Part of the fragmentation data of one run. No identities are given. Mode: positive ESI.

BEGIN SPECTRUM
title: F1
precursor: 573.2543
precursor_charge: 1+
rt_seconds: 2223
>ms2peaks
109.1003(1)
253.1061(3)
271.1151(4)
272.1194(1)
325.1276(4)
326.1311(1)
343.1371(27)
344.1407(6)
345.1382(2)
485.1955(2)
501.2314(14)
502.2335(2)
503.2372(2)
573.2524(100)
END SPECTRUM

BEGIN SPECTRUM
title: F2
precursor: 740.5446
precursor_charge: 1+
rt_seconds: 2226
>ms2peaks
105.0682(3)
107.0861(3)
109.1025(9)
119.0878(5)
121.1004(4)
123.1176(4)
133.0894(10)
309.2790(100)
310.2816(24)
311.2904(4)
313.2753(11)
314.2742(4)
599.5063(4)
601.5139(5)
END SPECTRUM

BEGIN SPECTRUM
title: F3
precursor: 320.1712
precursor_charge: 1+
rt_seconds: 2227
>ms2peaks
100.0466(100)
101.0515(14)
105.0693(11)
109.0644(9)
109.1001(11)
110.9766(21)
111.0794(12)
114.0498(12)
123.1124(18)
131.0464(15)
131.0769(14)
141.0690(17)
173.0151(12)
197.0812(14)
END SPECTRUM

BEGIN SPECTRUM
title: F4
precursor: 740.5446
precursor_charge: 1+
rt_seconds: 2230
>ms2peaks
107.0862(5)
109.1021(8)
119.0867(7)
121.1010(3)
123.1174(3)
133.0917(10)
147.1149(3)
309.2789(100)
310.2826(29)
311.2930(7)
313.2733(17)
314.2769(4)
599.4958(4)
601.5198(5)
END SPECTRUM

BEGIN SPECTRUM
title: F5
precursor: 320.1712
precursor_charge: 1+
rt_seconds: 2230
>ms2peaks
100.0460(100)
102.0482(12)
111.0595(10)
115.0534(9)
125.0578(19)
126.0842(12)
127.0785(8)
132.9640(8)
145.0998(23)
152.0664(8)
164.0571(8)
230.9043(11)
251.1365(11)
265.1042(8)
END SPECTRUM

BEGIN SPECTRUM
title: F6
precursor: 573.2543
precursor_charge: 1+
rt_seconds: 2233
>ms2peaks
100.0744(1)
119.0864(1)
253.1047(2)
271.1134(4)
273.1205(1)
289.1238(1)
325.1275(2)
343.1369(33)
344.1386(7)
345.1429(1)
485.2080(2)
501.2329(14)
502.2314(4)
573.2525(100)
END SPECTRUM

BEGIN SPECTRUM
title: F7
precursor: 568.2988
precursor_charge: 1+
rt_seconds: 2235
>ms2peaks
100.0474(100)
101.0516(14)
107.0866(2)
111.1195(2)
117.0602(2)
119.0851(2)
125.0634(2)
133.0882(5)
135.0429(2)
143.0769(3)
171.0655(3)
215.1240(2)
221.1424(2)
325.1252(3)
END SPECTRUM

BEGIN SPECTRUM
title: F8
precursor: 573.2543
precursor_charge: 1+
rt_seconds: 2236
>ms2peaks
109.1002(1)
121.0993(1)
253.1042(1)
271.1138(4)
325.1268(1)
343.1360(30)
344.1389(6)
345.1479(1)
457.2094(1)
485.2033(1)
501.2316(16)
502.2314(4)
503.2589(1)
573.2523(100)
END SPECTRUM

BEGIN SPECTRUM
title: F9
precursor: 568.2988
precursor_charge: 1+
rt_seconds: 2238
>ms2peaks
100.0477(100)
100.1165(3)
101.0480(10)
107.0800(2)
109.0993(2)
119.0863(3)
123.1166(2)
133.0878(6)
135.1114(2)
143.0687(4)
159.1072(2)
199.1313(4)
221.1257(5)
227.1016(2)
END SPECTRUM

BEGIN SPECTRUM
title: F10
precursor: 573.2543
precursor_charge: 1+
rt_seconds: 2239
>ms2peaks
109.0985(1)
157.1004(1)
195.1228(1)
253.1048(3)
271.1152(7)
325.1253(4)
343.1373(36)
344.1396(4)
345.1418(1)
413.1715(1)
485.1921(2)
501.2318(16)
502.2322(4)
573.2525(100)
END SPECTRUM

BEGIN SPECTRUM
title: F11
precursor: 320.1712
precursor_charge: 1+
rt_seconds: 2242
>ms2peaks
100.0479(100)
101.0470(25)
117.0129(10)
119.0824(12)
125.0232(12)
125.0579(39)
137.0598(18)
137.0923(11)
145.0174(31)
147.9528(14)
155.0771(14)
206.1102(16)
222.9696(13)
273.1476(10)
END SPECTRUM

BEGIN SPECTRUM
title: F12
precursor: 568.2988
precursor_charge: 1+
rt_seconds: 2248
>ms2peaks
100.0480(100)
101.0522(6)
109.1011(3)
133.0942(4)
143.0676(5)
171.0701(3)
173.1337(2)
187.1072(4)
199.1406(4)
223.1156(2)
287.1473(6)
297.1771(3)
303.1550(3)
END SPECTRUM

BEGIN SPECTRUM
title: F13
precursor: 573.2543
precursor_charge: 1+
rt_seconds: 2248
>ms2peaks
107.0847(1)
173.1437(1)
253.1065(1)
267.0796(1)
271.1148(3)
325.1275(1)
343.1368(29)
344.1402(4)
345.1419(1)
485.2032(2)
501.2328(9)
502.2313(4)
517.3065(1)
573.2531(100)
END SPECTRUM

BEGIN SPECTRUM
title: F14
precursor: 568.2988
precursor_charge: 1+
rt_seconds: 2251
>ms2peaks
100.0476(100)
101.0508(10)
109.1059(2)
125.0567(2)
133.0883(4)
145.0894(2)
199.1307(3)
249.1336(3)
287.1426(4)
325.1288(4)
END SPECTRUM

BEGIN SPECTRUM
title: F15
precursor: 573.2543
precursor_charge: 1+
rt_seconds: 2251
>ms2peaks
241.2122(1)
253.1069(3)
271.1136(5)
325.1263(2)
343.1384(29)
344.1420(4)
369.1483(1)
413.1798(1)
485.2022(2)
486.2103(1)
501.2313(15)
502.2321(4)
503.2399(1)
573.2523(100)
END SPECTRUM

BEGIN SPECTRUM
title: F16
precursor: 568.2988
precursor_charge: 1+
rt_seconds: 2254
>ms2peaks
100.0477(100)
101.0515(14)
109.0995(4)
113.0584(3)
117.0510(3)
133.0957(5)
162.9515(3)
187.1074(6)
199.1328(4)
200.1384(3)
240.0132(4)
287.1432(9)
325.1251(4)
375.0835(3)
END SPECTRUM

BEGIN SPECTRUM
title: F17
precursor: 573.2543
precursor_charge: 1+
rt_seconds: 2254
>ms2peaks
100.0478(1)
111.0447(2)
135.1185(1)
153.0498(2)
253.1103(2)
271.1163(4)
325.1382(3)
343.1375(30)
344.1397(6)
345.1411(2)
485.2050(3)
501.2293(13)
502.2299(3)
573.2540(100)
END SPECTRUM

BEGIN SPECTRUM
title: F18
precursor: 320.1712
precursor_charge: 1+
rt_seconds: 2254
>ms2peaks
100.0492(100)
101.0586(12)
107.0901(9)
110.9742(12)
115.0546(10)
121.0335(10)
125.0610(16)
126.9575(10)
138.9250(9)
149.0204(40)
161.0596(9)
223.1059(14)
226.1395(22)
250.1608(15)
END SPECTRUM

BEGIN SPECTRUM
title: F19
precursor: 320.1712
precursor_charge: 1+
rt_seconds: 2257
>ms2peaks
100.0480(100)
101.0487(30)
106.0616(24)
107.0528(23)
119.0142(18)
124.9915(20)
125.0592(16)
130.8933(25)
145.0102(17)
149.0197(17)
158.0759(20)
172.1094(17)
177.1258(18)
207.0577(19)
END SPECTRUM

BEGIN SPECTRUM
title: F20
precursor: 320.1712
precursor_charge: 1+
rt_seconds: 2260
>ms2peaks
100.0490(100)
107.0892(15)
110.9731(9)
129.0706(9)
130.8938(9)
133.1015(9)
139.0696(10)
140.9196(15)
142.0776(9)
149.0210(12)
195.0766(21)
199.8310(11)
204.8719(9)
217.0999(17)
END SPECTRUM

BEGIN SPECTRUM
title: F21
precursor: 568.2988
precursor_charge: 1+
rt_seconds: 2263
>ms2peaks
100.0481(100)
101.0514(10)
102.0507(2)
113.0611(2)
143.0723(6)
171.0635(2)
231.1108(2)
239.0999(3)
287.1535(6)
379.1648(2)
END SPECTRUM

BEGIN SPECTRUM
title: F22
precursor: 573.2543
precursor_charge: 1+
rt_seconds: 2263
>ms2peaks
184.0674(2)
185.1316(2)
239.0970(3)
263.1789(1)
271.1213(4)
302.1524(1)
325.1199(2)
343.1369(28)
344.1438(6)
401.2651(1)
485.1985(1)
501.2324(9)
502.2361(4)
573.2526(100)
END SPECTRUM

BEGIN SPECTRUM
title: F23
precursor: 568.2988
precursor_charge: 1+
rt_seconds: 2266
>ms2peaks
100.0479(100)
100.1071(4)
101.0555(5)
107.0838(3)
133.1016(3)
143.0705(3)
187.1127(3)
223.1310(4)
287.1417(3)
323.2102(2)
END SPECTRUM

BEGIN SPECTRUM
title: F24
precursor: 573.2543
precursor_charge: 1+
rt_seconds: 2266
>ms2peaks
127.9500(4)
144.0856(2)
155.0848(2)
235.1281(2)
239.0969(4)
253.1032(3)
271.1167(4)
343.1382(36)
344.1369(6)
345.1358(2)
485.2001(2)
501.2298(16)
502.2268(4)
573.2513(100)
END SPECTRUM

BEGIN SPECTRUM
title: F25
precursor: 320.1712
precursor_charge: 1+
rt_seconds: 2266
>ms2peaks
100.0482(100)
101.0509(41)
105.0696(29)
107.0846(37)
110.9705(12)
120.9585(15)
125.0604(32)
135.0470(14)
146.0963(21)
149.0233(19)
151.1060(22)
154.0261(27)
163.0749(17)
217.0976(19)
END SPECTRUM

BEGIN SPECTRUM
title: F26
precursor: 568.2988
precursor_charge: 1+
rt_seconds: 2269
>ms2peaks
100.0481(100)
101.0495(8)
133.0945(4)
143.0698(3)
165.0867(2)
171.0674(3)
196.8565(2)
224.9221(2)
227.1336(2)
271.1297(3)
287.1500(8)
END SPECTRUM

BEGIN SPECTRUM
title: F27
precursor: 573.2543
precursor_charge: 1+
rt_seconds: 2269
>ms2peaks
100.0475(2)
115.0750(2)
151.0235(3)
183.1199(2)
252.1905(3)
271.1120(3)
272.1185(3)
325.1274(2)
343.1360(37)
344.1429(4)
345.1344(2)
379.1626(2)
501.2335(15)
573.2550(100)
END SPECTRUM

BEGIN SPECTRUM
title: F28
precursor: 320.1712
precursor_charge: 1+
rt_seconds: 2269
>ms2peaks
100.0482(100)
101.0500(30)
110.9734(18)
125.0598(29)
131.0795(18)
132.0891(17)
135.0108(14)
144.9087(20)
148.9893(13)
150.0253(14)
176.8848(14)
183.0415(15)
232.1194(9)
293.1052(10)
END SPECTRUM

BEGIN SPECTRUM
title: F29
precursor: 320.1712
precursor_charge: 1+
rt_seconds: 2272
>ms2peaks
100.0495(100)
124.0187(16)
124.9875(14)
125.0544(19)
125.9414(11)
135.1069(12)
145.0188(20)
153.0527(16)
158.8970(12)
161.0941(17)
166.0513(11)
166.9671(16)
220.1647(10)
305.1444(10)
END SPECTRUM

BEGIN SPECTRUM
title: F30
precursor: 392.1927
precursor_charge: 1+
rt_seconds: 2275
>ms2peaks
100.0490(100)
105.0662(51)
110.9758(19)
115.0064(25)
128.0597(20)
149.0216(56)
150.0292(39)
150.1001(27)
155.0701(23)
167.8480(46)
174.8671(36)
223.9847(20)
224.8965(21)
319.1481(23)
END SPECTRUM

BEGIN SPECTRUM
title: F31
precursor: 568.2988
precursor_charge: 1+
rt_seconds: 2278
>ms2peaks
100.0480(100)
101.0491(13)
104.1037(3)
109.0952(6)
112.9654(3)
117.0650(3)
120.0840(5)
121.0989(3)
134.0393(2)
145.1019(4)
180.9531(4)
185.1099(2)
243.0020(3)
279.1795(3)
END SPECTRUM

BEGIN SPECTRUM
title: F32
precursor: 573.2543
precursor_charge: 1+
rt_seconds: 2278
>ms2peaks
168.0981(3)
178.9934(3)
215.0904(3)
236.9352(3)
239.0916(4)
271.1093(3)
289.1094(3)
326.1307(2)
343.1375(24)
344.1369(5)
347.1349(3)
501.2312(13)
502.2437(5)
573.2530(100)
END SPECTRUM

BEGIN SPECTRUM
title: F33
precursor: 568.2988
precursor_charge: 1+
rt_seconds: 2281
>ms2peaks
100.0474(100)
100.1092(4)
101.0600(5)
109.0993(3)
133.0869(4)
185.1261(3)
195.9469(3)
201.1239(2)
215.1481(3)
235.1467(3)
244.9407(2)
246.1151(3)
250.1090(2)
390.1255(2)
END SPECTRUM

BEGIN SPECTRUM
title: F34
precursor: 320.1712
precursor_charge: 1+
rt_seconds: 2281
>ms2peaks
100.0439(75)
101.0503(44)
104.0069(38)
125.0591(100)
153.0757(17)
161.0060(23)
165.0671(15)
168.1105(31)
184.8908(28)
187.1040(28)
194.9395(17)
214.8560(19)
222.9804(17)
257.1862(30)
END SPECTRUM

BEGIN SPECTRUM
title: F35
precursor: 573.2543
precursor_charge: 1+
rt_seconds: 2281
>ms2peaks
165.0124(3)
187.1148(4)
200.8657(4)
239.0961(4)
253.1052(7)
287.0542(4)
319.1369(7)
343.1380(24)
343.2159(4)
485.1895(4)
486.1931(5)
501.2321(17)
502.2393(5)
573.2543(100)
END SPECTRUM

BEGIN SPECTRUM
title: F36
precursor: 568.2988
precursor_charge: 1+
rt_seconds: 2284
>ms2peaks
100.0484(100)
101.0518(13)
109.0953(9)
143.0651(4)
162.9465(2)
167.0261(4)
187.1061(5)
189.0223(3)
189.1277(2)
190.0429(2)
201.0849(3)
219.0905(2)
225.1231(2)
239.0669(3)
END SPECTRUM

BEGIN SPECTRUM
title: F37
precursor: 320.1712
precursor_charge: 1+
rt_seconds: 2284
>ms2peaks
100.0502(100)
101.0591(41)
101.9474(29)
106.0706(29)
123.0391(25)
127.9811(27)
140.9153(20)
149.0952(41)
178.8990(14)
181.0445(19)
202.9063(19)
258.8446(47)
277.0843(14)
304.2216(22)
END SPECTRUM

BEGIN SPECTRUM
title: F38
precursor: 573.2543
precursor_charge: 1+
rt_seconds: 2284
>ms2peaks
105.0714(3)
174.0599(3)
178.8846(2)
215.1302(3)
239.0898(2)
271.1257(8)
325.1338(4)
343.1420(23)
344.1490(2)
350.8315(3)
477.0830(3)
501.2290(12)
529.2128(2)
573.2512(100)
END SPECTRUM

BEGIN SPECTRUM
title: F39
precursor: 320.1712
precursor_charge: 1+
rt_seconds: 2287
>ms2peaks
100.0453(100)
101.0468(34)
102.0530(15)
111.0452(22)
122.9757(14)
125.0591(23)
130.0648(19)
149.8730(18)
155.0936(19)
172.9375(14)
173.1283(23)
188.9247(33)
202.9197(26)
240.1623(15)
END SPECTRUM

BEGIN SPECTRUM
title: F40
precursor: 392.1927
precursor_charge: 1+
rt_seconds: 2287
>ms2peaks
100.0453(100)
107.0802(16)
109.0852(27)
117.0528(20)
135.0880(15)
137.9714(14)
143.0821(29)
150.0192(34)
158.9064(23)
175.1442(16)
178.8998(25)
206.8866(18)
220.9112(22)
258.8528(21)
END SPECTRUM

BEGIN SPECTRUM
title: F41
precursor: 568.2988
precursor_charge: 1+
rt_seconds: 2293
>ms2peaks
100.0467(100)
101.0517(18)
112.0403(7)
122.0993(11)
125.0888(4)
143.0679(8)
147.1152(6)
161.0730(8)
197.0805(4)
199.1328(4)
239.1727(4)
243.1472(3)
299.1232(6)
404.7983(4)
END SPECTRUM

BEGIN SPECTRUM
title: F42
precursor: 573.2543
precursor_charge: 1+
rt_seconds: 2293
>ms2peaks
109.0977(11)
121.0620(10)
126.9417(8)
142.9406(12)
150.0613(9)
152.9009(7)
192.9499(10)
277.1149(5)
289.0684(6)
343.1388(69)
344.1304(6)
501.2329(21)
502.2192(12)
573.2530(100)
END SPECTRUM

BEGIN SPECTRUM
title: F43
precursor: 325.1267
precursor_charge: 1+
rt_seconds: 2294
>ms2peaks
107.0821(100)
113.9634(29)
116.0398(42)
128.9460(29)
130.9498(33)
132.8853(25)
141.0739(27)
202.9169(62)
208.0789(80)
220.9099(27)
232.8854(28)
250.9731(26)
272.7523(25)
292.8016(26)
END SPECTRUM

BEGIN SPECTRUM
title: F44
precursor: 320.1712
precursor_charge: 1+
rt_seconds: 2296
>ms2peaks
100.0479(100)
101.0520(28)
114.9222(6)
125.0566(24)
133.0317(39)
134.8911(7)
143.0318(19)
150.0175(6)
160.9511(34)
172.8696(7)
184.8979(15)
185.0027(9)
202.9135(59)
248.9982(26)
END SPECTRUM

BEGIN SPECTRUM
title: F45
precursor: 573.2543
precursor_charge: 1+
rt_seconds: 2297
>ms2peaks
161.1262(9)
174.9429(6)
187.1075(9)
188.9028(12)
213.1517(6)
324.8815(10)
325.1414(7)
343.1316(68)
458.2202(7)
475.2187(10)
535.3397(7)
535.4116(6)
569.8388(7)
573.2546(100)
END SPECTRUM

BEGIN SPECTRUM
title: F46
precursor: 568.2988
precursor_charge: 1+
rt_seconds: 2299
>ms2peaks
100.0481(100)
101.0542(23)
101.1315(7)
103.1109(3)
145.0968(3)
185.0870(8)
245.2775(3)
303.1443(6)
303.2030(2)
317.0771(26)
349.9098(4)
370.4462(6)
527.9349(5)
545.4028(2)
END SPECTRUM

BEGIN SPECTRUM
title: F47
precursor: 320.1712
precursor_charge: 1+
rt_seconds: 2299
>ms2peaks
100.0483(100)
113.0585(31)
114.0648(93)
126.0718(18)
128.9403(20)
133.9621(29)
140.9134(33)
168.9139(17)
172.0662(21)
172.9512(28)
202.9052(36)
220.9169(78)
243.9012(35)
284.8528(35)
END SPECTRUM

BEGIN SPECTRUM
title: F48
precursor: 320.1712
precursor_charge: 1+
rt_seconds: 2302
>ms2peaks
100.0522(26)
101.0486(24)
125.0565(30)
140.9547(23)
152.9055(22)
161.0047(45)
182.8632(23)
184.8954(42)
186.9102(56)
190.9399(20)
202.9084(100)
206.8929(20)
207.1062(36)
220.9149(34)
END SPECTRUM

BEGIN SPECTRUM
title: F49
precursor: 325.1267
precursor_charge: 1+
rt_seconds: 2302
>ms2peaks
104.0142(17)
117.0572(33)
126.8771(100)
128.8711(16)
140.9142(85)
180.9015(24)
186.9142(41)
194.8481(32)
200.9112(37)
202.9073(63)
220.9196(85)
262.8836(15)
264.8668(18)
268.1057(38)
END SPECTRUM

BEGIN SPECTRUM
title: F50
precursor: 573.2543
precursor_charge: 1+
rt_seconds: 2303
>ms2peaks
107.0851(8)
110.0606(3)
148.1238(12)
187.1359(9)
211.0950(5)
257.0693(3)
271.1057(6)
300.1707(4)
343.1318(35)
430.2144(4)
454.7561(3)
460.1596(11)
501.2202(14)
573.2526(100)
END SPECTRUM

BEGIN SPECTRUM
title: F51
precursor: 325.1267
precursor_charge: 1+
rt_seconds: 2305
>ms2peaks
101.0175(18)
126.0048(34)
129.8888(18)
140.9475(36)
158.9991(47)
178.8842(18)
192.8760(32)
196.9169(43)
202.9086(100)
203.9960(39)
212.8610(22)
216.9097(32)
220.9195(95)
242.9618(19)
END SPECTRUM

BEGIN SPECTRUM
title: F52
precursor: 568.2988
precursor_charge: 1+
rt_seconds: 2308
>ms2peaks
100.0481(100)
101.0691(7)
160.9803(16)
172.9384(16)
199.1825(6)
239.1672(8)
256.9928(8)
287.0773(9)
311.8334(16)
370.7565(7)
387.7343(10)
414.7510(8)
439.8778(12)
533.3846(8)
END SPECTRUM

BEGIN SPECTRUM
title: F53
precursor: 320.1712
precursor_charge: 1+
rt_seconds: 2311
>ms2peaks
100.0492(58)
108.9711(15)
111.0420(33)
125.0232(21)
136.9853(34)
140.9110(20)
148.8305(19)
172.9341(25)
193.8894(17)
202.9082(100)
220.9060(18)
244.8610(14)
262.8873(14)
291.0816(15)
END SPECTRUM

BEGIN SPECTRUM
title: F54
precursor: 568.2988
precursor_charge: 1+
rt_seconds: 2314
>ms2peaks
100.0455(100)
112.0339(5)
115.0297(14)
131.0816(6)
143.0646(8)
235.0932(11)
238.8927(5)
265.0329(5)
303.1656(11)
369.1503(16)
369.2091(5)
385.7852(8)
403.7401(6)
432.8100(7)
END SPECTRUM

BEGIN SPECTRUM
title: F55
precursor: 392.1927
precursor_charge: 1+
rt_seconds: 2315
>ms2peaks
100.0508(100)
100.1248(11)
101.0459(14)
160.9336(43)
163.1455(12)
174.8674(16)
202.9083(15)
223.0170(31)
234.0992(19)
243.8965(17)
257.9025(21)
286.7900(33)
294.8482(22)
294.8873(11)
END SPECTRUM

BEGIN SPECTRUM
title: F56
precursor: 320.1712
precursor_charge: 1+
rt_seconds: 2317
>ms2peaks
113.9011(28)
118.9216(15)
122.9058(22)
134.9070(14)
140.9183(58)
140.9497(65)
142.9343(35)
158.9097(20)
202.9075(100)
214.8556(42)
220.9073(27)
221.8944(21)
256.8323(23)
280.7424(12)
END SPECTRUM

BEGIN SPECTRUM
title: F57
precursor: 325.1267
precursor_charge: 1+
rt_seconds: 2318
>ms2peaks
113.0922(27)
134.9161(27)
162.9077(19)
163.0352(13)
164.8697(59)
165.9081(16)
171.8965(26)
196.8736(15)
202.9088(100)
220.9222(26)
220.9590(13)
244.8762(25)
246.8764(11)
264.8819(48)
END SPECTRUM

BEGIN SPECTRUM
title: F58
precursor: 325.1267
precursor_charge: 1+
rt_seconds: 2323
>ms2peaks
116.9105(12)
132.9081(14)
134.8974(14)
140.9832(6)
164.9555(10)
177.8934(12)
180.9011(18)
184.8983(6)
192.8811(25)
202.9061(100)
206.8933(41)
214.8527(74)
220.9220(52)
282.8838(14)
END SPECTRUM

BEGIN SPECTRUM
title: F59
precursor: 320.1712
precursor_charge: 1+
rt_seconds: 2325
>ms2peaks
100.0470(96)
116.9683(37)
122.9486(19)
132.0776(29)
135.9851(57)
156.9379(50)
158.9105(35)
177.9627(49)
188.9133(36)
202.9137(100)
213.8579(32)
228.8862(19)
240.8239(26)
259.8628(25)
END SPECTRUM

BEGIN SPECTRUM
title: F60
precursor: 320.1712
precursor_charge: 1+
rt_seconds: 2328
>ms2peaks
100.0462(17)
120.8935(15)
125.0599(27)
140.9525(11)
144.9122(50)
156.8857(17)
159.9036(12)
160.8998(8)
180.8911(10)
184.9020(26)
186.9126(7)
190.8496(15)
202.9077(100)
220.9207(40)
END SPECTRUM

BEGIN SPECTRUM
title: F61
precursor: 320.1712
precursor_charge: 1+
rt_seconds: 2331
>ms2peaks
100.0394(38)
113.0947(21)
113.1256(11)
126.0619(10)
127.9219(40)
129.8703(8)
140.8994(17)
160.9671(33)
168.8986(15)
184.8908(17)
202.9098(100)
220.9214(43)
259.0116(31)
274.8240(14)
END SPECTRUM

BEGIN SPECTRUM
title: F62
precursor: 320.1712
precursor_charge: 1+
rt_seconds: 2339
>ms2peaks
122.9318(23)
128.9386(7)
131.9618(14)
136.9220(16)
156.8967(10)
159.9140(7)
170.9594(13)
172.8592(23)
182.8968(12)
183.9121(19)
202.9121(100)
206.2358(6)
220.9229(13)
253.2519(8)
END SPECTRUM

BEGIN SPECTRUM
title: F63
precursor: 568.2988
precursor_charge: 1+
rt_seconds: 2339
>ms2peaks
100.0467(20)
107.9828(8)
139.1240(8)
162.8234(10)
170.8655(10)
310.9494(8)
322.8082(100)
349.1055(9)
374.8128(22)
393.7747(86)
403.7324(13)
429.3867(9)
442.4133(10)
535.8314(13)
END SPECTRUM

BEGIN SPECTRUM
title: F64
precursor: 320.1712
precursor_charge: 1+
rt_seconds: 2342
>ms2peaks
103.0489(48)
112.9630(45)
132.9350(75)
144.9218(19)
162.8734(65)
184.9013(42)
186.9083(34)
188.8902(21)
198.9306(21)
202.9094(100)
215.8701(34)
226.8758(53)
256.8112(47)
262.7713(52)
END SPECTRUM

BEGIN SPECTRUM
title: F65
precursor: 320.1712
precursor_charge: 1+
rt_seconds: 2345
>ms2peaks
100.0520(19)
100.9677(10)
114.9837(24)
152.9984(18)
158.8557(31)
168.8954(13)
172.9347(10)
178.9118(15)
188.9021(17)
202.9021(100)
220.9139(34)
246.9513(11)
259.8434(8)
302.8274(10)
END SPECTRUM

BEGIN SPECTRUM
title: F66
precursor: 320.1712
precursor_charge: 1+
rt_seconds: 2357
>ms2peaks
102.9302(9)
111.8903(33)
128.9402(9)
130.9348(9)
140.9424(9)
140.9664(6)
154.9763(10)
158.8533(8)
160.9612(8)
202.9100(100)
212.8594(6)
215.8567(12)
220.8999(16)
244.8804(24)
END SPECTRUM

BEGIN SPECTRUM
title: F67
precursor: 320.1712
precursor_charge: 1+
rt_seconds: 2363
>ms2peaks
114.8817(18)
119.0425(6)
134.8887(12)
148.9265(10)
154.8757(7)
164.9739(10)
168.8981(6)
182.8936(9)
182.9354(34)
202.9071(100)
203.0911(6)
216.9356(18)
220.9166(20)
255.8284(14)
END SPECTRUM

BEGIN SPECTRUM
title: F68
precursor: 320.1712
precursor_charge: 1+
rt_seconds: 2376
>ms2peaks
107.0817(17)
120.9479(21)
130.8824(61)
140.9106(29)
144.9156(22)
150.9485(14)
156.8841(26)
157.0285(11)
177.9656(11)
181.0026(21)
190.9455(13)
198.8947(47)
202.9078(100)
256.8241(12)
END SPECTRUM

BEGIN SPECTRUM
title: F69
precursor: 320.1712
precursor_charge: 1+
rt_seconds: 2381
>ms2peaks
112.8979(24)
122.9078(10)
156.8846(50)
169.0075(53)
182.8973(20)
202.9138(100)
214.8711(16)
220.9281(13)
230.8868(22)
251.2618(15)
256.8170(44)
256.8685(15)
274.8452(11)
300.8897(13)
END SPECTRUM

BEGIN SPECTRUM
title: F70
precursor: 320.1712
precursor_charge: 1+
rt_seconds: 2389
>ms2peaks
106.9420(14)
116.9725(10)
134.8842(6)
152.9004(5)
156.9727(10)
160.8360(11)
160.9087(9)
163.0446(6)
168.9196(17)
198.9187(8)
202.9097(100)
220.9184(22)
256.8213(6)
262.8819(15)
END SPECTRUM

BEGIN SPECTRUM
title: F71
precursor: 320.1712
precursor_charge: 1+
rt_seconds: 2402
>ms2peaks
100.0491(18)
118.9145(15)
118.9481(19)
140.9099(32)
152.9059(32)
174.8701(22)
175.9434(15)
177.8847(13)
182.9012(14)
184.9012(21)
190.8312(20)
202.9017(100)
212.9248(6)
308.3317(9)
END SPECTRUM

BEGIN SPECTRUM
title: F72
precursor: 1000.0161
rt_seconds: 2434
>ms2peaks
184.0513(8)
251.0887(6)
356.8142(11)
504.2401(8)
544.3559(6)
544.8584(100)
555.6593(8)
584.4729(15)
767.7006(15)
795.9725(6)
826.3279(67)
883.9052(6)
899.3568(8)
976.7111(7)
END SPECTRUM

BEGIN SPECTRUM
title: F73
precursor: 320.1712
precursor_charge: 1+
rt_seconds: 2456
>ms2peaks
110.9768(26)
121.9579(35)
125.0558(30)
140.9072(42)
142.9256(22)
154.9157(37)
156.8795(39)
162.9078(35)
176.8539(27)
188.8928(46)
202.9134(100)
234.8633(28)
234.8998(16)
258.8168(22)
END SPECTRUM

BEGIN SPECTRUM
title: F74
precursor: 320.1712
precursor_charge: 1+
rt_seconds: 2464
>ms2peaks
114.9476(11)
118.0602(36)
124.9411(30)
128.0192(44)
134.9678(12)
144.9163(21)
154.9569(10)
155.0227(21)
156.9182(18)
184.8963(100)
188.9171(11)
191.0053(13)
214.9572(35)
221.2624(11)
END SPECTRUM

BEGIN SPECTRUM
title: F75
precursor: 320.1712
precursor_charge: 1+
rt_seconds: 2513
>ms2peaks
125.0514(12)
134.1060(11)
140.9180(31)
160.9888(20)
162.9035(36)
184.9179(12)
192.8580(6)
196.8264(12)
202.9065(100)
215.8501(6)
220.9229(29)
242.0654(7)
256.8241(18)
293.7114(19)
END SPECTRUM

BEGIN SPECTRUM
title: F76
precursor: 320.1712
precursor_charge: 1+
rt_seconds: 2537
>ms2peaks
100.0483(53)
108.0882(40)
110.9792(27)
112.9980(26)
114.9920(28)
132.9562(31)
134.9549(46)
150.9710(48)
151.8884(35)
159.8954(29)
180.9875(100)
191.1037(31)
230.8911(26)
286.7799(29)
END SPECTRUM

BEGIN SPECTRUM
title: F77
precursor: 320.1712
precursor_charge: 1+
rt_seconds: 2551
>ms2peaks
112.8938(17)
114.9029(84)
120.9496(100)
132.9150(13)
134.9714(13)
147.9007(26)
160.0796(69)
164.8359(41)
172.9003(14)
185.9680(31)
186.9060(63)
213.8416(17)
217.1006(45)
269.0003(20)
END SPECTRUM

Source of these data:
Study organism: Homo sapiens
Instrument: 6530 QTOF
Data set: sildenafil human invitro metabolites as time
